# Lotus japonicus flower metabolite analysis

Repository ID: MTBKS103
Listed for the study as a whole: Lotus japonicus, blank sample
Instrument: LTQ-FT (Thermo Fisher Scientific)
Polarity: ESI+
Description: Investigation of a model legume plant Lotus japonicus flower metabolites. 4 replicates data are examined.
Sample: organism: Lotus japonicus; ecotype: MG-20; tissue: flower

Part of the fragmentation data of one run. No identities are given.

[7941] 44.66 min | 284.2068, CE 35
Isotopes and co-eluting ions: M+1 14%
Strong [> 15 %]	239.1349
Weak [≤ 15 %]	240.0787

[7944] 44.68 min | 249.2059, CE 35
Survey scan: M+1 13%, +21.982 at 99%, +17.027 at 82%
Strong [> 15 %]	114.9390,173.0264
Weak [≤ 15 %]	101.0583,117.0714,174.1348,174.9910

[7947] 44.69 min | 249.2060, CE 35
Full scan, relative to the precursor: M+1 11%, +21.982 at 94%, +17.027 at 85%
Strong [> 15 %]	115.0068,173.0496
Weak [≤ 15 %]	100.9899,116.9375,174.1023,175.0073

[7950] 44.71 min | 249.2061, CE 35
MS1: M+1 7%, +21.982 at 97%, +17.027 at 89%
Strong [> 15 %]	114.9338,172.9920
Weak [≤ 15 %]	101.0688,116.9545,175.0021,231.0312

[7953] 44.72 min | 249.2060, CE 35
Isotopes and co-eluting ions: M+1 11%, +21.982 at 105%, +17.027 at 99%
Strong [> 15 %]	114.9626,172.9850
Weak [≤ 15 %]	101.0658,117.0842,173.9395,174.9184,231.0356

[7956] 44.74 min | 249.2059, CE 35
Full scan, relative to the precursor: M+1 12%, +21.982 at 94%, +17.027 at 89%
Strong [> 15 %]	114.9107,173.0473
Weak [≤ 15 %]	101.0214,117.1534,174.2094,175.0830,231.0094

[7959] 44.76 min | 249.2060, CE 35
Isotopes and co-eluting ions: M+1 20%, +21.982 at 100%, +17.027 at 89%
Strong [> 15 %]	114.9321,173.0313
Weak [≤ 15 %]	101.1117,117.0629,175.0947,230.7928

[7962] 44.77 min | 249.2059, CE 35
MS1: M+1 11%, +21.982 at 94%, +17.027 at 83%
Strong [> 15 %]	115.0255,172.9908
Weak [≤ 15 %]	101.0517,117.0104,174.0373,174.9832

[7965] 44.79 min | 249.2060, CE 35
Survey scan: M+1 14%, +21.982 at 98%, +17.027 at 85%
Strong [> 15 %]	115.0717,173.0412
Weak [≤ 15 %]	101.0350,117.0123,175.0079

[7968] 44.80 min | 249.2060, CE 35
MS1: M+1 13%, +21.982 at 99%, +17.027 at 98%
Strong [> 15 %]	115.0138,173.0456
Weak [≤ 15 %]	100.9632,117.0926,174.0926,175.0271,231.1139

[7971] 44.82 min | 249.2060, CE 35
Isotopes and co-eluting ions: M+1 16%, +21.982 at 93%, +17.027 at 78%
Strong [> 15 %]	114.9096,117.0314,172.9939
Weak [≤ 15 %]	101.0734,173.9230,174.9385,230.9675

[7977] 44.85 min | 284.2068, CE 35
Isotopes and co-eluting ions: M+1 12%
Strong [> 15 %]	239.1006
Weak [≤ 15 %]	240.1854

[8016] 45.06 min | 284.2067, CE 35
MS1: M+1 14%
Strong [> 15 %]	239.1189
Weak [≤ 15 %]	240.1023

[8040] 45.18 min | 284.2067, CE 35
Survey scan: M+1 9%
Strong [> 15 %]	239.1828
Weak [≤ 15 %]	240.2272

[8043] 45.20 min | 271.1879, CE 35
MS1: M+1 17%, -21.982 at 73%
Strong [> 15 %]	108.0320,151.1996,168.8231,211.1907,222.8691,224.9207,225.8824,229.2691,230.1738,235.2089,239.2193,244.1980
Weak [≤ 15 %]	152.1269,254.2919

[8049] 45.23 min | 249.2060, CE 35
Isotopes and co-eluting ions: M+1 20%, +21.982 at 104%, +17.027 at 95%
Strong [> 15 %]	114.9585,173.0037
Weak [≤ 15 %]	101.1149,117.1121,174.0277,175.0358,231.0540

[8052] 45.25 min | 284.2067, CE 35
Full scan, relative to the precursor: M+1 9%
Strong [> 15 %]	239.1093
Weak [≤ 15 %]	240.1747

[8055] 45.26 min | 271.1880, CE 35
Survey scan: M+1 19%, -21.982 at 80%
Strong [> 15 %]	126.9484,147.0029,227.1416,229.0333,230.0608,230.8856,239.2874,253.2661,254.2236
Weak [≤ 15 %]	84.9782,88.1098,102.1404,110.0003,225.0237

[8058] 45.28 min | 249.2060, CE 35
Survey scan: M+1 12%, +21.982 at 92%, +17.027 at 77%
Strong [> 15 %]	114.9754,173.0262
Weak [≤ 15 %]	101.0322,117.0573,175.0886

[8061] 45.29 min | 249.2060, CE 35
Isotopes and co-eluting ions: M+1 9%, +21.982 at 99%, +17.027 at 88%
Strong [> 15 %]	114.9309,173.0437
Weak [≤ 15 %]	101.0413,117.0146,175.1239,231.1613

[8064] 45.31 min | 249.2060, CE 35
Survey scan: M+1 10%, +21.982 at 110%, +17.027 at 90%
Strong [> 15 %]	114.9440,173.0325
Weak [≤ 15 %]	101.0663,117.1304,174.0273,174.9258,231.0393

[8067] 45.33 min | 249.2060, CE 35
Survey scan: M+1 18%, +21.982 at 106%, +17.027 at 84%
Strong [> 15 %]	114.9215,173.0270
Weak [≤ 15 %]	101.0106,117.1121,175.0018,230.9481

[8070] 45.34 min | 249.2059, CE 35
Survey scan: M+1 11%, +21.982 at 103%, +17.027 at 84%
Strong [> 15 %]	114.9888,173.0014
Weak [≤ 15 %]	101.0671,117.0922,174.0851,175.0931,230.9855

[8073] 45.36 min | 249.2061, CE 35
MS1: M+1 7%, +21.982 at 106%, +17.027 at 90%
Strong [> 15 %]	115.0304,172.9910
Weak [≤ 15 %]	100.9833,117.0699,175.0019,230.9653

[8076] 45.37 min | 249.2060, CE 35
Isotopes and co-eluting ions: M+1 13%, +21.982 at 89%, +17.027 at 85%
Strong [> 15 %]	115.1061,172.9937
Weak [≤ 15 %]	100.9885,117.0992,173.9711,175.0296

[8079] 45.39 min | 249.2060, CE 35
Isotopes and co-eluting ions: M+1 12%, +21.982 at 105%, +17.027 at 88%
Strong [> 15 %]	114.9610,173.0132
Weak [≤ 15 %]	101.0874,117.0738,174.0112,175.0374,230.9413

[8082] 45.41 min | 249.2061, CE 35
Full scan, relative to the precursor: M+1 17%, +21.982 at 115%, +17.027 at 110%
Strong [> 15 %]	114.9317,173.0281
Weak [≤ 15 %]	100.8931,116.9414,174.1117,175.0441

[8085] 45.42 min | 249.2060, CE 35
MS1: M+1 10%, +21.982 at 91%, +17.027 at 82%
Strong [> 15 %]	114.9598,172.9531
Weak [≤ 15 %]	101.0142,116.9715,175.0437

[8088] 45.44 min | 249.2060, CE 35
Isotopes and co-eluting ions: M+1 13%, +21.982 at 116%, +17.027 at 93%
Strong [> 15 %]	114.9326,173.0120
Weak [≤ 15 %]	101.0715,117.1464,174.0196,175.0101,231.0633

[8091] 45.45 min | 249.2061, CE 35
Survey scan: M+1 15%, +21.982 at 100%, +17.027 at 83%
Strong [> 15 %]	114.9684,173.0295
Weak [≤ 15 %]	101.1125,117.0979,174.0625,175.0340,230.9146
